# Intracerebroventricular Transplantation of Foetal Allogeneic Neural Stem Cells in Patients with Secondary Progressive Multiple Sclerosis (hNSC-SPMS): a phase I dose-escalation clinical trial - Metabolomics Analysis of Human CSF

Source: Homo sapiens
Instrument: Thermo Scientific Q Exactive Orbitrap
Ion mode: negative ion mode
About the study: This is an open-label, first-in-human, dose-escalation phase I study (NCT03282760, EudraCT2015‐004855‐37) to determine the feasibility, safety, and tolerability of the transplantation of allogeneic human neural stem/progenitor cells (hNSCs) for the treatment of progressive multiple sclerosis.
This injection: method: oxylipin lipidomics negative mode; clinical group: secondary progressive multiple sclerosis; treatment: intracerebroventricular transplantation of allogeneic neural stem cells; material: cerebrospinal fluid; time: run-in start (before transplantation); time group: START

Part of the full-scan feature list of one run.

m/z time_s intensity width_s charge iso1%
218.9820 296 2.9e4 16 - -
369.3008 296 5.1e4 3 - -
467.1232 296 4.7e4 3 1 43
125.0707 296 2.8e4 23 - -
445.3170 296 3.2e4 3 - -
441.0324 297 1.4e5 3 1 31
302.0048 297 5.0e4 3 - -
598.2896 297 4.8e4 3 1 35
303.0022 297 3.7e4 2 - -
503.0661 297 2.7e4 2 - -
480.3092 297 2.6e5 3 1 30
509.1002 297 2.5e5 3 1 37
499.0718 297 2.3e5 2 1 33
301.0056 297 2.3e5 3 - -
530.3017 297 2.1e5 3 1 28
645.0656 297 1.8e5 3 1 53
419.0506 297 1.7e5 3 1 31
343.0525 297 1.4e5 2 - -
228.9657 297 1.2e5 2 - -
347.2438 297 9.4e4 3 1 24
553.1269 297 8.8e4 3 1 46
676.3058 297 6.3e4 2 1 31
584.3569 297 6.1e4 3 1 29
509.0083 297 6.1e4 2 1 43
635.0363 297 6.0e4 2 1 53
271.0130 297 5.5e4 2 - -
377.0380 297 4.7e4 3 - -
271.2279 297 4.3e4 12 - -
491.0900 297 3.6e4 2 - -
654.3083 297 3.3e4 3 - -
557.3201 297 3.2e4 3 - -
347.0112 297 3.1e4 2 - -
418.9589 297 2.8e4 2 - -
567.1423 297 2.6e4 2 - -
713.0530 297 2.5e4 2 - -
396.3118 297 2.4e4 2 - -
373.7958 297 2.1e4 1 - -
492.0904 297 2.0e4 2 - -
337.2056 297 2.5e5 3 1 19
223.3747 297 9.1e4 3 1 16
